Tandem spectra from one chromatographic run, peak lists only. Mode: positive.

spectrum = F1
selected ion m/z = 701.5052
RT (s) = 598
|ProductMz|I|
|:-:|:-:|
|225.0459|77|
|243.2056|56|
|266.0683|56|
|282.2826|60|
|282.7928|51|
|283.1821|60|
|285.0159|63|
|295.1207|65|
|299.0623|67|
|304.9972|48|
|309.3006|99|
|319.0616|61|
|324.1958|71|
|332.1267|46|
|341.0255|78|
|342.0555|52|
|347.3461|53|
|356.0607|53|
|359.0332|95|
|363.2515|63|
|453.2191|52|
|510.4719|86|
|534.3477|49|
|537.4971|65|
|549.4558|54|
|551.1609|65|
|564.4919|79|
|579.5183|51|
|589.3790|96|
|590.4033|73|
|592.9160|57|
|657.4774|57|
|673.9161|71|
|699.4481|89|
|699.5154|51|
|701.5082|999|
$$$$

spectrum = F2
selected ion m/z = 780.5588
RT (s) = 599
|ProductMz|I|
|:-:|:-:|
|175.1583|283|
|184.0707|258|
|203.1286|266|
|226.1026|129|
|233.1812|377|
|241.0919|135|
|245.0961|144|
|291.2176|140|
|357.0718|256|
|363.0153|189|
|365.1855|135|
|373.1043|156|
|378.1849|154|
|435.2883|270|
|453.2099|133|
|463.1172|114|
|482.3754|173|
|491.4427|121|
|492.3689|154|
|495.3193|146|
|551.5085|231|
|562.3231|206|
|589.5205|277|
|593.3820|219|
|607.4274|225|
|621.4317|152|
|690.0609|158|
|694.3901|152|
|705.5367|129|
|705.5621|169|
|719.5144|999|
|720.5175|431|
|722.5227|258|
|722.6166|252|
|778.1096|139|
|778.5658|248|
$$$$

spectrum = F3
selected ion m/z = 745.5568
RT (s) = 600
|ProductMz|I|
|:-:|:-:|
|187.1494|80|
|197.0835|72|
|207.0404|108|
|239.0596|73|
|241.0709|447|
|245.2309|180|
|249.1165|80|
|263.2403|167|
|277.1530|117|
|299.0601|86|
|311.1029|97|
|313.2151|86|
|314.1251|80|
|391.0303|70|
|402.3268|70|
|417.9748|86|
|474.2591|84|
|483.3864|73|
|501.2378|72|
|551.5153|105|
|557.4104|90|
|601.5167|80|
|603.5363|82|
|633.4337|262|
|635.4406|67|
|635.4892|72|
|670.3931|88|
|686.4261|135|
|689.4611|66|
|709.5604|82|
|742.4960|241|
|742.6098|82|
|742.7307|74|
|743.5249|241|
|743.7092|121|
|745.5557|999|
$$$$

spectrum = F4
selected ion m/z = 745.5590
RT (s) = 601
|ProductMz|I|
|:-:|:-:|
|195.0040|190|
|207.2164|78|
|239.0954|136|
|239.1823|78|
|241.0721|551|
|241.1008|72|
|258.2164|66|
|277.1154|70|
|299.0680|214|
|301.0561|96|
|334.1902|82|
|340.1530|83|
|343.0232|64|
|359.0276|160|
|362.0420|94|
|399.0111|66|
|409.1970|106|
|420.0314|66|
|463.2444|70|
|505.4202|72|
|522.3072|84|
|564.8716|64|
|576.5209|70|
|579.0125|76|
|589.5148|82|
|603.5693|74|
|604.5383|86|
|633.4297|413|
|635.4543|183|
|669.4232|85|
|681.5347|100|
|688.4626|77|
|741.5037|123|
|742.5027|128|
|743.5180|209|
|745.5553|999|
$$$$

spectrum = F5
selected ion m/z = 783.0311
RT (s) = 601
|ProductMz|I|
|:-:|:-:|
|249.1596|59|
|268.9891|67|
|284.0411|67|
|286.9995|65|
|287.0701|56|
|291.2081|62|
|296.1272|59|
|297.0742|57|
|299.0777|98|
|300.0825|85|
|301.0519|96|
|302.0584|57|
|311.1072|61|
|342.0255|83|
|356.0632|103|
|357.0764|137|
|358.0728|198|
|360.0267|65|
|371.0924|61|
|372.0986|93|
|373.0974|131|
|374.1079|103|
|375.0940|84|
|379.2218|69|
|413.2650|64|
|417.2513|86|
|431.0833|108|
|432.0780|81|
|448.1165|68|
|554.0034|73|
|590.4412|58|
|705.5429|61|
|720.5252|213|
|736.6158|56|
|779.5992|61|
|781.1886|999|
$$$$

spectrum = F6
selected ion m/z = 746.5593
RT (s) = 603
|ProductMz|I|
|:-:|:-:|
|241.0677|184|
|300.0672|169|
|305.2640|216|
|309.2613|169|
|311.2773|231|
|332.1443|199|
|335.2162|137|
|343.0182|326|
|348.9673|184|
|355.0704|162|
|359.0201|263|
|360.0296|133|
|363.1569|147|
|393.1795|162|
|465.0234|142|
|465.3302|150|
|476.9956|160|
|519.3571|140|
|549.4883|236|
|575.4890|250|
|576.4590|160|
|601.4650|169|
|603.5586|297|
|604.5293|255|
|605.5406|361|
|606.5462|292|
|617.4749|157|
|633.4373|881|
|663.5457|137|
|709.0105|169|
|728.0532|157|
|743.5282|790|
|743.6984|160|
|744.5046|297|
|744.5994|152|
|746.5599|999|
$$$$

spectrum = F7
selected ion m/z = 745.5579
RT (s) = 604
|ProductMz|I|
|:-:|:-:|
|194.9963|46|
|196.1410|52|
|208.0155|51|
|221.1178|51|
|227.0384|51|
|239.0554|84|
|241.0740|51|
|256.0631|43|
|257.2293|65|
|262.2502|49|
|282.0532|80|
|289.7839|59|
|299.0622|77|
|300.0661|49|
|359.0305|65|
|376.2585|60|
|398.1965|77|
|419.9970|117|
|440.3824|58|
|457.9638|49|
|464.3779|49|
|489.0172|57|
|543.3990|54|
|575.4924|49|
|576.5143|46|
|577.5203|50|
|603.5482|54|
|604.5516|63|
|633.4359|91|
|653.3591|44|
|664.0612|57|
|728.6346|64|
|741.4958|46|
|742.4978|176|
|743.5135|106|
|745.5541|999|
$$$$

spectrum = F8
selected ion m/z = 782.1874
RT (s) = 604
|ProductMz|I|
|:-:|:-:|
|195.0050|121|
|221.0879|121|
|223.0653|168|
|229.0318|125|
|286.0144|292|
|286.9949|128|
|299.0569|188|
|300.0594|494|
|301.0608|371|
|302.0607|122|
|339.3371|140|
|341.0164|183|
|343.0355|152|
|347.9725|114|
|356.0702|333|
|357.0674|482|
|357.1516|105|
|358.0637|282|
|360.0289|284|
|361.0256|360|
|374.1020|110|
|384.3233|110|
|429.0764|128|
|431.0853|287|
|432.0815|106|
|433.0772|121|
|442.9337|134|
|513.1695|150|
|540.4135|115|
|593.3723|177|
|594.3676|153|
|597.3951|126|
|705.5419|110|
|719.5054|129|
|720.5200|343|
|782.1896|999|
$$$$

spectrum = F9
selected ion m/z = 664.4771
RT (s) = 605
|ProductMz|I|
|:-:|:-:|
|174.1325|85|
|217.1539|122|
|219.1737|140|
|227.1982|129|
|234.1463|156|
|239.0920|103|
|261.2098|85|
|263.1473|110|
|278.1465|163|
|293.2098|74|
|337.0695|100|
|353.2825|118|
|372.2492|91|
|380.2041|176|
|387.1683|92|
|440.2274|128|
|469.3646|88|
|493.3450|98|
|495.2567|226|
|496.2637|95|
|496.4409|105|
|509.4591|107|
|523.4766|130|
|526.1110|92|
|548.4225|79|
|549.2319|80|
|550.3793|75|
|552.3504|798|
|553.3549|250|
|554.3552|162|
|565.5081|114|
|604.4515|93|
|608.4016|122|
|661.4688|128|
|662.4960|270|
|664.4770|999|
$$$$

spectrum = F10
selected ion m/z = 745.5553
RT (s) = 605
|ProductMz|I|
|:-:|:-:|
|192.9812|79|
|219.1719|71|
|239.0896|109|
|240.0539|72|
|241.0764|143|
|242.1879|93|
|267.2169|70|
|296.1164|89|
|298.1435|106|
|299.0755|81|
|299.1968|79|
|303.7902|66|
|305.1412|66|
|333.1667|67|
|337.1080|75|
|341.0068|92|
|344.4284|88|
|351.3246|109|
|355.0724|78|
|375.1691|103|
|417.0668|87|
|420.2137|84|
|489.2646|75|
|521.3203|68|
|539.9939|85|
|576.5372|85|
|589.5101|90|
|604.5251|94|
|604.7803|71|
|606.5518|92|
|633.4326|148|
|635.4515|118|
|741.4975|134|
|742.5228|76|
|743.5051|167|
|745.5606|999|
$$$$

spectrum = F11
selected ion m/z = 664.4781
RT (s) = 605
|ProductMz|I|
|:-:|:-:|
|177.0889|161|
|219.1703|244|
|249.2192|117|
|261.1288|115|
|272.1702|186|
|324.1467|141|
|336.2265|118|
|336.9629|117|
|341.2071|141|
|351.3096|117|
|360.0307|150|
|362.1936|147|
|366.1413|127|
|366.3237|121|
|402.0252|157|
|411.3573|123|
|419.2346|125|
|440.2191|138|
|459.2443|156|
|492.3259|174|
|495.2723|422|
|507.3438|128|
|508.3663|166|
|511.0507|166|
|523.4688|124|
|533.3190|124|
|537.3757|159|
|550.3773|272|
|551.3179|146|
|552.3603|813|
|553.3459|246|
|575.3842|140|
|603.6746|118|
|661.6403|115|
|662.4962|999|
|664.4711|877|
$$$$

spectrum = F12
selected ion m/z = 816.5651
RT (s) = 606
|ProductMz|I|
|:-:|:-:|
|177.1016|73|
|191.1440|70|
|239.0938|91|
|263.0944|88|
|265.1141|64|
|283.1116|184|
|296.0351|66|
|299.1205|66|
|303.1545|100|
|305.0969|123|
|322.2054|67|
|325.3042|111|
|330.8828|73|
|336.1749|70|
|347.1105|70|
|355.1937|79|
|357.1977|98|
|362.1542|130|
|380.1724|83|
|391.3497|75|
|409.2441|74|
|451.2419|69|
|457.2808|78|
|496.2768|98|
|505.2952|78|
|523.4715|68|
|550.3995|76|
|563.3643|68|
|634.5106|118|
|650.3035|98|
|707.5230|65|
|730.5308|74|
|765.6725|72|
|814.4063|73|
|815.0412|137|
|816.5615|999|
$$$$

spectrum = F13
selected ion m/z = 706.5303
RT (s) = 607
|ProductMz|I|
|:-:|:-:|
|194.9575|66|
|263.2396|85|
|269.1087|67|
|296.1830|75|
|296.2982|67|
|306.1356|252|
|327.2780|77|
|338.2338|72|
|351.2790|69|
|371.1159|66|
|418.2560|140|
|423.3636|67|
|437.2582|88|
|462.2815|72|
|464.2913|66|
|464.3158|74|
|482.2746|383|
|483.2818|157|
|483.3477|74|
|484.3583|84|
|487.2714|87|
|531.4481|66|
|549.4926|100|
|550.4109|70|
|551.5062|798|
|552.5058|262|
|553.5062|148|
|589.5145|82|
|594.4002|631|
|595.3890|160|
|596.4058|75|
|645.4907|78|
|703.5305|83|
|704.6921|82|
|704.9722|85|
|706.5280|999|
$$$$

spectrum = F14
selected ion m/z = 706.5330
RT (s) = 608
|ProductMz|I|
|:-:|:-:|
|195.0037|104|
|210.0621|161|
|247.1766|114|
|260.1238|88|
|267.1212|101|
|297.0817|87|
|299.0726|85|
|302.0991|95|
|306.1539|96|
|307.1497|121|
|324.2885|105|
|342.0279|134|
|355.0650|131|
|406.1943|92|
|430.0824|101|
|440.2654|84|
|482.2823|221|
|483.2666|84|
|502.4799|85|
|510.4498|90|
|548.3970|156|
|549.4999|92|
|551.4988|999|
|552.5170|183|
|563.5117|255|
|590.4098|114|
|591.5239|84|
|594.4003|469|
|595.3983|200|
|630.4307|115|
|646.4584|89|
|659.2766|101|
|702.5032|117|
|703.5432|99|
|705.0021|105|
|706.5379|622|
$$$$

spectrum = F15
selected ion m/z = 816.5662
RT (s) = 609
|ProductMz|I|
|:-:|:-:|
|203.1266|45|
|216.1321|42|
|225.1303|55|
|238.0758|57|
|251.1738|45|
|263.0985|74|
|265.1101|72|
|266.1056|48|
|274.1478|62|
|277.1516|47|
|283.1192|130|
|283.2552|47|
|312.1459|70|
|317.2113|42|
|320.1588|44|
|323.1118|45|
|356.0646|66|
|362.1524|114|
|378.2657|50|
|385.1478|45|
|391.2881|42|
|523.1364|65|
|530.3976|43|
|641.4427|52|
|644.4037|67|
|668.3486|50|
|700.4655|54|
|704.4303|55|
|756.5375|47|
|757.5319|84|
|759.5559|52|
|761.5391|74|
|805.2864|45|
|814.5225|143|
|815.0425|88|
|816.5598|999|
$$$$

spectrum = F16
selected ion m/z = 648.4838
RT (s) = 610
|ProductMz|I|
|:-:|:-:|
|168.9990|135|
|177.0864|329|
|185.0985|109|
|190.1202|432|
|191.1231|110|
|193.1182|135|
|208.1653|134|
|222.1163|156|
|227.1259|115|
|261.2162|133|
|265.1818|296|
|266.1706|115|
|286.1453|689|
|287.1527|222|
|304.1510|369|
|305.1560|122|
|309.2007|214|
|322.1638|144|
|332.2228|146|
|337.2479|115|
|338.2336|116|
|350.1639|175|
|362.3426|412|
|377.1894|118|
|378.2293|830|
|379.2355|214|
|388.2068|116|
|406.2210|480|
|416.2776|145|
|462.2909|109|
|495.3273|127|
|645.4278|171|
|645.5778|113|
|646.2581|999|
|646.3164|144|
|648.4869|299|
$$$$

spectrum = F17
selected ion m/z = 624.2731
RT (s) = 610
|ProductMz|I|
|:-:|:-:|
|222.1342|30|
|223.0620|30|
|232.0981|46|
|249.1085|36|
|259.1636|32|
|259.2015|43|
|283.2848|45|
|284.8091|30|
|289.0939|38|
|289.1166|45|
|290.1011|67|
|299.0593|38|
|305.0734|45|
|313.3240|34|
|331.1227|32|
|357.1674|37|
|361.1371|245|
|362.1433|58|
|363.1389|56|
|401.2378|47|
|417.2024|155|
|476.0034|30|
|477.9882|33|
|491.2817|34|
|512.1505|201|
|512.2779|45|
|513.1459|150|
|514.1412|88|
|549.2569|40|
|558.0122|35|
|568.2102|689|
|569.2197|124|
|570.2131|117|
|571.1997|31|
|622.0347|98|
|624.2720|999|
$$$$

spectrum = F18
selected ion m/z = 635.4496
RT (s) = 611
|ProductMz|I|
|:-:|:-:|
|198.0951|40|
|226.1127|16|
|242.0741|45|
|259.0817|36|
|283.2571|40|
|298.2759|48|
|341.2121|48|
|376.3094|26|
|382.1295|33|
|409.1885|36|
|411.2158|44|
|417.1764|34|
|449.2485|62|
|466.4495|55|
|467.2934|42|
|477.3115|26|
|521.3063|208|
|522.3105|44|
|523.3232|250|
|524.3331|80|
|524.4238|48|
|525.3224|29|
|577.4040|29|
|579.4154|38|
|580.3862|20|
|586.4001|28|
|597.4634|34|
|602.4899|34|
|632.9076|14|
|633.4327|293|
|633.5821|94|
|635.4446|999|
$$$$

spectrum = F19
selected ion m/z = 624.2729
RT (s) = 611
|ProductMz|I|
|:-:|:-:|
|176.0238|69|
|229.9576|69|
|267.1015|48|
|279.2350|65|
|287.1462|67|
|305.0724|164|
|308.9118|72|
|344.9837|99|
|355.0686|81|
|361.1318|164|
|361.1680|62|
|362.2797|59|
|380.1008|67|
|388.1564|49|
|401.2130|69|
|407.2833|51|
|437.4285|72|
|447.2859|61|
|459.1483|49|
|461.4058|50|
|491.4222|106|
|493.1769|51|
|496.1778|74|
|509.3279|63|
|512.1486|235|
|513.1504|122|
|545.2195|71|
|558.0047|76|
|565.5468|79|
|568.2066|999|
|569.2068|227|
|602.3956|105|
|620.3625|87|
|621.4057|51|
|622.0417|99|
|624.2729|674|
$$$$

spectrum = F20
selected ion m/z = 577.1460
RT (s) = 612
|ProductMz|I|
|:-:|:-:|
|187.1130|369|
|193.0824|99|
|194.0241|150|
|206.1215|120|
|208.1302|158|
|215.1751|115|
|243.1739|399|
|249.1401|138|
|252.1155|148|
|261.1242|103|
|269.1893|136|
|270.2141|116|
|280.1561|125|
|282.2828|108|
|301.1034|125|
|312.0558|118|
|315.2594|131|
|325.0909|138|
|327.2331|111|
|327.3338|116|
|341.0651|118|
|354.1013|372|
|381.2029|140|
|382.1682|155|
|383.1640|99|
|390.9143|115|
|392.2448|118|
|410.1629|999|
|411.1721|364|
|412.1641|113|
|445.2651|108|
|467.3365|136|
|487.1319|133|
|515.3981|121|
|544.5449|167|
|575.4747|115|
$$$$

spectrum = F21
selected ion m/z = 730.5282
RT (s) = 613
|ProductMz|I|
|:-:|:-:|
|182.0805|48|
|193.0908|48|
|195.0102|54|
|195.0602|41|
|200.0927|40|
|216.1381|39|
|219.0717|55|
|221.0960|46|
|228.0869|93|
|239.0909|267|
|255.0883|101|
|257.1001|211|
|281.0930|41|
|297.2822|79|
|307.1479|41|
|320.1480|38|
|336.1700|67|
|369.2304|40|
|445.3498|65|
|460.2748|39|
|485.3681|62|
|493.0681|50|
|551.5035|75|
|553.5031|52|
|561.3409|59|
|561.4440|39|
|573.4965|53|
|607.3928|67|
|616.3741|62|
|618.3845|166|
|669.4655|45|
|687.2139|46|
|712.4806|51|
|727.6752|81|
|728.5118|182|
|730.5187|999|
$$$$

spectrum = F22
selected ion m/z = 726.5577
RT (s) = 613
|ProductMz|I|
|:-:|:-:|
|182.0800|471|
|183.0922|192|
|191.0661|211|
|191.1444|260|
|195.1023|211|
|212.0838|209|
|228.0829|999|
|229.1036|211|
|237.0756|440|
|239.0947|209|
|242.1019|258|
|246.1530|243|
|263.0518|309|
|290.1417|586|
|292.1307|190|
|297.2826|224|
|299.2601|343|
|321.1387|216|
|335.1237|267|
|336.1459|797|
|337.1433|231|
|340.2185|892|
|359.2260|216|
|392.2042|245|
|425.3355|294|
|441.3012|192|
|452.3419|797|
|470.3351|600|
|554.3992|566|
|555.4066|530|
|603.5339|202|
|607.3837|355|
|608.4111|248|
|618.3911|588|
|666.5211|532|
|685.5161|224|
$$$$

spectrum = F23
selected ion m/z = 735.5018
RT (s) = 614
|ProductMz|I|
|:-:|:-:|
|176.0859|119|
|181.9645|92|
|193.0904|100|
|219.0593|100|
|221.0941|89|
|237.1268|80|
|239.0885|100|
|245.0403|95|
|245.1170|97|
|255.0952|102|
|257.1009|265|
|306.2830|80|
|327.0834|100|
|335.2019|89|
|379.1466|83|
|391.2603|160|
|493.4026|110|
|563.3764|91|
|566.3635|106|
|573.4797|100|
|591.5150|175|
|593.3697|408|
|595.3933|89|
|597.4375|84|
|607.3748|103|
|623.4037|137|
|673.4520|113|
|675.4750|121|
|676.4637|92|
|719.5125|450|
|720.5239|225|
|731.5234|143|
|732.5485|195|
|733.4807|289|
|733.6407|119|
|735.5077|999|
$$$$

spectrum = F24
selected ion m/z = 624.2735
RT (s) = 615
|ProductMz|I|
|:-:|:-:|
|239.0815|34|
|279.2306|23|
|282.2740|30|
|289.0917|35|
|303.2353|23|
|305.0769|20|
|309.9543|23|
|345.1660|72|
|346.1642|33|
|350.1675|28|
|356.1549|23|
|357.1465|25|
|359.0319|24|
|361.1386|224|
|362.1439|66|
|363.1395|73|
|379.1439|25|
|380.0530|38|
|381.1468|20|
|394.1440|23|
|417.1971|183|
|417.2348|20|
|418.1033|47|
|418.1999|22|
|453.2709|21|
|456.0830|25|
|512.1461|205|
|513.1469|78|
|514.1560|41|
|568.2103|700|
|569.2131|242|
|570.2103|61|
|571.2121|46|
|621.4487|31|
|622.0347|65|
|624.2723|999|
$$$$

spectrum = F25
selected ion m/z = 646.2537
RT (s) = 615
|ProductMz|I|
|:-:|:-:|
|188.1091|33|
|193.0507|50|
|193.1318|40|
|211.0641|58|
|221.0829|34|
|227.1362|31|
|232.1699|52|
|245.1156|44|
|247.0863|36|
|261.1864|35|
|263.1387|41|
|276.1562|33|
|279.0826|34|
|286.1474|74|
|287.1545|88|
|294.3187|30|
|302.1799|44|
|304.1514|313|
|322.1560|53|
|350.1520|33|
|351.1274|34|
|360.2235|36|
|362.3340|43|
|363.4215|36|
|364.3570|34|
|365.3761|34|
|378.2274|68|
|388.2012|41|
|406.2264|80|
|424.2310|49|
|434.2950|76|
|462.2819|58|
|490.3464|141|
|535.3146|52|
|587.0560|42|
|646.2551|999|
$$$$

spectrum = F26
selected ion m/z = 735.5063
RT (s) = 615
|ProductMz|I|
|:-:|:-:|
|193.0860|210|
|212.0986|88|
|224.1239|98|
|233.2210|90|
|239.0871|189|
|246.0850|86|
|257.1029|119|
|257.2184|94|
|259.2428|87|
|266.1073|84|
|266.8228|105|
|267.1153|91|
|279.1412|106|
|297.0946|88|
|299.1159|91|
|313.2810|101|
|320.1630|92|
|327.0801|155|
|370.2362|105|
|425.3647|113|
|439.2285|96|
|445.3025|111|
|446.2663|135|
|447.2068|106|
|454.2225|169|
|565.3705|79|
|576.4077|96|
|580.3737|116|
|593.3740|105|
|677.4658|98|
|719.5180|580|
|720.5295|162|
|732.5240|133|
|733.4633|217|
|733.4987|344|
|735.5056|999|
$$$$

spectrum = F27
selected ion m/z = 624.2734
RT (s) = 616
|ProductMz|I|
|:-:|:-:|
|193.0523|40|
|239.0541|39|
|286.0580|34|
|287.1455|32|
|289.1020|30|
|305.0836|87|
|305.1148|49|
|311.2929|32|
|313.2844|39|
|340.3622|36|
|345.1649|100|
|361.1367|214|
|361.1874|37|
|362.1400|58|
|363.1415|34|
|379.1534|49|
|380.0492|50|
|417.2068|127|
|418.1061|30|
|418.2086|40|
|429.0923|29|
|443.0912|32|
|451.3332|30|
|458.3185|31|
|512.1481|265|
|513.1490|57|
|561.4776|49|
|568.2112|647|
|569.2070|182|
|570.2161|187|
|571.2173|37|
|578.0359|28|
|621.5504|40|
|622.0507|55|
|622.5053|32|
|624.2736|999|
$$$$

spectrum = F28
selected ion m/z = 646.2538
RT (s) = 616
|ProductMz|I|
|:-:|:-:|
|185.1072|47|
|188.1061|46|
|190.1201|52|
|194.0582|48|
|207.1128|49|
|211.0654|85|
|212.0619|59|
|220.1400|50|
|228.0452|56|
|233.1685|99|
|239.0613|61|
|263.0647|46|
|263.1314|79|
|279.1974|55|
|285.0081|45|
|286.1393|215|
|304.1509|101|
|322.1628|47|
|322.2104|69|
|350.1680|74|
|356.0092|48|
|362.3455|57|
|364.3880|78|
|368.6980|49|
|378.2308|56|
|416.2789|85|
|424.2314|48|
|434.3054|53|
|475.3225|48|
|490.3499|54|
|491.3556|48|
|535.3187|97|
|536.3716|70|
|644.5308|87|
|644.7220|49|
|646.2538|999|
$$$$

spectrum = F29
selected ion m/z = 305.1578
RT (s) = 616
|ProductMz|I|
|:-:|:-:|
|193.1601|146|
|250.8886|77|
|253.9003|95|
|257.2296|125|
|262.8970|90|
|271.9153|49|
|274.1786|144|
|305.1540|999|
$$$$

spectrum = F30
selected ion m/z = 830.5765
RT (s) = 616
|ProductMz|I|
|:-:|:-:|
|105.8609|53|
|188.1544|77|
|217.1991|68|
|241.9313|57|
|249.1960|79|
|260.9403|68|
|261.1228|82|
|295.1154|59|
|297.1389|56|
|332.1466|108|
|334.1563|79|
|335.1629|62|
|339.1264|107|
|359.0533|56|
|378.1870|52|
|387.2050|80|
|389.2377|82|
|430.1851|57|
|465.3082|102|
|474.3363|79|
|499.3564|98|
|532.0809|61|
|547.3102|109|
|601.3582|54|
|602.4048|61|
|603.5247|83|
|647.4623|53|
|657.4104|61|
|716.4517|61|
|719.4611|55|
|722.5695|59|
|770.5518|112|
|828.5618|70|
|828.6686|72|
|828.8068|55|
|830.5739|999|
$$$$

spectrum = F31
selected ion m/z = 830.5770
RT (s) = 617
|ProductMz|I|
|:-:|:-:|
|238.0789|67|
|241.0306|45|
|242.1637|81|
|259.9370|55|
|290.1672|62|
|295.0911|61|
|295.1281|62|
|297.1256|66|
|298.1399|70|
|307.1779|62|
|308.3320|54|
|309.2738|67|
|334.1730|80|
|355.0620|52|
|355.1296|66|
|362.3366|59|
|402.1348|42|
|431.0681|40|
|469.2187|87|
|497.3919|57|
|535.1942|39|
|546.4540|100|
|658.4245|44|
|661.4514|46|
|662.4758|53|
|726.0198|50|
|771.5651|75|
|774.5458|50|
|796.5446|45|
|800.4561|49|
|811.4683|53|
|813.7722|41|
|828.1608|65|
|828.5447|88|
|828.7226|92|
|830.5721|999|
$$$$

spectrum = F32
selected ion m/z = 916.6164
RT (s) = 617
|ProductMz|I|
|:-:|:-:|
|183.1354|83|
|281.1401|87|
|283.0936|75|
|305.9599|68|
|309.2754|297|
|314.1761|67|
|316.2125|103|
|318.2670|68|
|320.1466|85|
|360.1792|178|
|378.1875|112|
|379.1923|84|
|396.1947|66|
|465.0804|79|
|475.4185|54|
|517.3746|69|
|545.3633|79|
|565.9571|74|
|572.9950|55|
|575.4154|54|
|599.3771|96|
|610.4539|65|
|703.3172|98|
|748.5690|55|
|749.4069|47|
|775.7625|45|
|791.4962|64|
|837.0443|69|
|853.7204|62|
|854.1375|68|
|855.6114|69|
|856.5970|128|
|857.6209|52|
|885.6238|43|
|914.5984|111|
|916.6167|999|
$$$$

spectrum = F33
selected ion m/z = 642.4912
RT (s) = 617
|ProductMz|I|
|:-:|:-:|
|179.0704|138|
|179.1739|111|
|184.0630|230|
|193.0470|417|
|194.0572|131|
|201.9025|171|
|202.0693|634|
|211.0621|999|
|213.0770|254|
|229.0764|922|
|230.0721|423|
|232.1751|129|
|233.1880|125|
|264.2667|183|
|266.9993|136|
|267.1201|167|
|268.1882|248|
|269.1859|136|
|307.1854|133|
|310.0305|127|
|314.2034|392|
|343.0140|158|
|355.3458|140|
|363.3490|148|
|398.2586|117|
|398.3316|284|
|399.3315|138|
|412.3659|127|
|426.3199|113|
|434.3965|169|
|481.2041|167|
|502.9681|131|
|529.2737|152|
|532.0140|156|
|639.4937|136|
|640.3978|158|
$$$$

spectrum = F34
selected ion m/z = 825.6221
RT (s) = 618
|ProductMz|I|
|:-:|:-:|
|222.1506|106|
|256.0798|180|
|260.1658|188|
|261.1668|124|
|263.1565|166|
|277.1004|213|
|280.1719|143|
|281.1670|124|
|298.1543|126|
|298.9852|124|
|304.1480|208|
|306.1682|379|
|322.1287|113|
|334.1656|999|
|335.1736|450|
|350.1560|376|
|352.1764|639|
|352.2248|120|
|363.2058|138|
|368.2097|323|
|370.1782|126|
|387.2825|115|
|470.3499|112|
|480.3289|619|
|527.4565|115|
|551.5124|107|
|610.4589|159|
|611.4698|141|
|649.4583|107|
|661.4575|135|
|716.4695|121|
|747.5823|157|
|769.4617|121|
|770.5525|197|
|771.6107|106|
|821.5397|117|
$$$$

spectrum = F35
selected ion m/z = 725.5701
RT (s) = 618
|ProductMz|I|
|:-:|:-:|
|174.1286|85|
|183.1149|102|
|222.1062|111|
|228.0865|165|
|230.1190|100|
|231.1079|106|
|241.0776|106|
|244.1320|238|
|248.1264|117|
|251.1550|89|
|272.1201|97|
|276.1152|207|
|294.1329|999|
|295.1427|173|
|299.2582|87|
|308.1370|141|
|311.2550|92|
|312.1382|175|
|318.1527|99|
|331.1310|123|
|334.1189|124|
|336.1418|175|
|363.1813|112|
|367.2049|113|
|388.4013|85|
|399.2505|86|
|409.3504|89|
|413.2686|86|
|439.2024|111|
|454.9836|108|
|481.2865|85|
|535.4690|176|
|552.3092|100|
|573.4979|87|
|630.1117|117|
|705.5728|89|
$$$$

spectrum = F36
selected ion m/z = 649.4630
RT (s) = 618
|ProductMz|I|
|:-:|:-:|
|186.1058|78|
|199.1144|61|
|213.0747|135|
|216.1443|59|
|227.1782|47|
|229.0707|48|
|240.1835|48|
|267.1610|61|
|279.1635|73|
|281.0822|63|
|286.1426|72|
|292.1735|55|
|304.1613|73|
|322.1618|53|
|323.1686|47|
|325.2119|51|
|327.0658|47|
|350.1625|62|
|362.3418|55|
|378.2970|56|
|387.2688|55|
|401.0347|62|
|425.2158|66|
|425.2743|45|
|445.2706|52|
|535.3215|123|
|537.3433|379|
|538.3468|151|
|568.5649|46|
|587.4286|48|
|590.4423|54|
|646.2485|91|
|647.2743|67|
|647.4550|417|
|647.5199|68|
|649.4650|999|
$$$$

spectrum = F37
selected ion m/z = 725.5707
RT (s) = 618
|ProductMz|I|
|:-:|:-:|
|202.1310|109|
|217.0992|130|
|220.1371|214|
|221.1391|223|
|222.1462|117|
|225.1587|128|
|228.0663|123|
|234.1502|194|
|234.9567|103|
|237.0730|200|
|246.1534|123|
|265.2522|107|
|266.1372|161|
|276.1209|153|
|276.1425|116|
|277.1229|114|
|290.1349|346|
|291.1393|106|
|292.1080|125|
|294.1356|999|
|295.1407|101|
|296.1528|113|
|308.1539|102|
|312.1443|220|
|314.2794|147|
|316.1327|102|
|336.1365|112|
|394.2574|103|
|496.2664|163|
|535.4798|156|
|551.5033|255|
|561.2706|157|
|623.3676|106|
|651.5836|112|
|666.5278|109|
|710.7211|113|
$$$$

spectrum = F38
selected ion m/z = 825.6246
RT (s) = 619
|ProductMz|I|
|:-:|:-:|
|179.1137|89|
|185.1342|110|
|197.1288|109|
|242.1541|105|
|249.1130|102|
|266.1025|98|
|270.1509|263|
|271.1729|89|
|288.1595|150|
|304.1532|97|
|306.1617|261|
|311.1046|92|
|315.2113|92|
|316.1556|92|
|332.1367|110|
|334.1663|999|
|335.1642|157|
|337.3321|101|
|350.1614|102|
|352.1764|523|
|353.1795|340|
|368.2000|113|
|426.3374|104|
|452.3290|125|
|453.3317|122|
|462.2848|138|
|480.3323|128|
|481.3359|102|
|486.3642|126|
|551.4855|110|
|582.4706|102|
|610.4667|110|
|649.0958|109|
|716.4378|96|
|768.5406|129|
|823.5660|121|
$$$$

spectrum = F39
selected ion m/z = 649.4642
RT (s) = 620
|ProductMz|I|
|:-:|:-:|
|190.1296|32|
|199.1089|35|
|201.1016|26|
|202.9772|21|
|211.0660|88|
|213.0687|49|
|215.0815|42|
|225.0860|29|
|229.1555|22|
|231.0881|22|
|285.1719|29|
|286.1400|22|
|300.2878|41|
|304.1581|40|
|313.2075|25|
|322.1558|24|
|365.1835|28|
|365.2039|32|
|366.1182|26|
|407.2082|34|
|425.2112|29|
|431.3102|34|
|462.2835|27|
|510.2617|22|
|535.3171|72|
|536.3224|96|
|537.2653|29|
|537.3379|203|
|538.3397|100|
|541.2714|27|
|587.4257|27|
|589.4450|133|
|590.4498|86|
|646.6428|22|
|647.4489|281|
|649.4637|999|
$$$$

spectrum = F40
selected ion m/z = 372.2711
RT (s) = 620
|ProductMz|I|
|:-:|:-:|
|179.0776|73|
|201.9561|73|
|202.9625|31|
|204.0831|132|
|220.1067|47|
|240.1227|65|
|269.9778|64|
|289.1773|47|
|302.1920|36|
|312.1325|35|
|316.0749|21|
|328.1617|23|
|370.3441|50|
|372.2733|999|
$$$$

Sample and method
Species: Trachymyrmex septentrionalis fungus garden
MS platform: maXis
This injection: extract: dichloromethane/methanol; material: fungus garden; method: C18 reversed phase, ESI, maXis Q-TOF
Study: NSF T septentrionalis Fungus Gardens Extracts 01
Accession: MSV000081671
